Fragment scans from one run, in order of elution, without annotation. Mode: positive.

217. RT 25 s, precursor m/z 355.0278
minor: 72.0145	85.0143	94.9659	231.0325
major: 91.0579	128.9535	191.0402	191.0622	191.0768	285.0092

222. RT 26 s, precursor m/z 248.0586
minor: 112.9948
major: 82.9457	104.9927	105.9961	188.7914	225.0433

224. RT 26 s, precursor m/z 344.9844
minor: 62.9827	128.9537
major: 104.9927	262.9816

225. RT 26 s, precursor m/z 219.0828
minor: 56.0028	62.9825	69.0873	100.9077	134.9960
major: 159.0506	177.0611	219.0825

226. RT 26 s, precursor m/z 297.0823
major: 97.0369	115.9579	116.0079	132.9875	144.0133	173.9189	225.0424	246.2413	279.1064	283.0305	284.7223

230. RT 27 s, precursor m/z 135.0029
major: 62.9825	64.0904	85.1037	93.0374	135.0031

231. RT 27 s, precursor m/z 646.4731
major: 56.0839	59.0499	67.0047	75.0248	112.0891	393.8047

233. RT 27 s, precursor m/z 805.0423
major: 150.8695	183.1213	223.1242	542.0920	557.4528	744.9252	775.8594

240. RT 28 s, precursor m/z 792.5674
major: 63.3550	101.7746	138.2647	142.0827	204.4535	254.6057

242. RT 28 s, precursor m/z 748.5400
major: 65.9928	110.0359	173.8207	186.0567	246.1527	447.4244	448.1305	668.0203	718.7356

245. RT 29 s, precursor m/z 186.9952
major: 104.9927

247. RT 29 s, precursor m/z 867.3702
minor: 128.9542	135.8526	171.1187	171.1549	292.8572	447.3168	584.1313
major: 453.1669

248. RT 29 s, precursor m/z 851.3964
minor: 70.9005	73.8891	297.0748	420.1425
major: 437.1930

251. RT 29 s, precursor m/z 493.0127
minor: 128.9536	148.1476	204.7880	246.9493	292.0420	329.0072	349.7304	440.3657
major: 104.9928	186.9952	247.0040

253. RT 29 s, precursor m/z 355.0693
major: 73.0475	91.0581	94.9483	117.9793	191.0395	191.0768	276.9780	285.0093	312.2626	355.0701

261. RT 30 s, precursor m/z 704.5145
major: 59.0501	76.9129	89.0604	91.0454	220.8346	523.3702	541.0544	651.4124

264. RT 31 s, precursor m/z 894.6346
major: 194.9980	322.0164	354.7759	456.2542

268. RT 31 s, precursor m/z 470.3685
major: 59.0499	74.0044	116.0328	183.9638	184.8236	263.9115	304.0463

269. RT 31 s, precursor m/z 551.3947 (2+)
major: 77.0975	86.6295	89.0604	148.3290	237.7384	312.8050	397.4458	478.3253	507.9490	589.7432	907.0541

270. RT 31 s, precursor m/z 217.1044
minor: 56.0828	57.9318	90.8923
major: 217.1050

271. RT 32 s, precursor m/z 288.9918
major: 64.9783	98.0796	104.9927	206.9901	284.0262

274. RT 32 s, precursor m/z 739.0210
major: 186.9947	216.1924	247.0046	329.0071	378.8130

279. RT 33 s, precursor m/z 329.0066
minor: 59.9841	128.9536	242.8289	247.0043	274.9320
major: 104.9927

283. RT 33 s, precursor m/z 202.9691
minor: 53.0417	56.0476	62.9826	85.1004	101.0087	120.9660	137.9976	144.8285	155.0108
major: 119.0192	137.0295	161.0665	179.0766

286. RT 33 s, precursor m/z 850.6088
major: 65.6382	79.7767	89.3358	91.2560	94.4151	101.4377	138.8650	170.3818	291.4784	419.5427

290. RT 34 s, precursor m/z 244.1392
minor: 101.0094	106.9031	113.8450	207.1817
major: 119.0192	137.0295	142.0351	160.0454	161.0658	179.0762

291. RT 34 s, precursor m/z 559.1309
major: 186.9967	320.1198	325.6757	375.2056	559.1316

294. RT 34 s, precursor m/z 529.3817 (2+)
major: 75.6096	96.8071	192.2310	245.9482	309.0474	547.2383	863.1917

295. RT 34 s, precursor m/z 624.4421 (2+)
major: 89.0604	118.1217	142.9158	159.3883	173.9953	209.8161	333.2384	348.2394	478.2925	951.4448

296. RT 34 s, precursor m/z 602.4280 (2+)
major: 87.9200	89.0599	103.6997	104.3045	107.3525	169.5648	293.6333

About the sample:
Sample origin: Homo sapiens
MS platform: Thermo Scientific Q Exactive Orbitrap
Study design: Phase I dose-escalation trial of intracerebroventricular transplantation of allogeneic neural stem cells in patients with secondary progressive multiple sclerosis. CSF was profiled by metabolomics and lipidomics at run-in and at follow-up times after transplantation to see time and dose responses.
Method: lipidomics positive mode
Time: 1 month after transplantation
Clinical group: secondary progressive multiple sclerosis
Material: cerebrospinal fluid
Treatment: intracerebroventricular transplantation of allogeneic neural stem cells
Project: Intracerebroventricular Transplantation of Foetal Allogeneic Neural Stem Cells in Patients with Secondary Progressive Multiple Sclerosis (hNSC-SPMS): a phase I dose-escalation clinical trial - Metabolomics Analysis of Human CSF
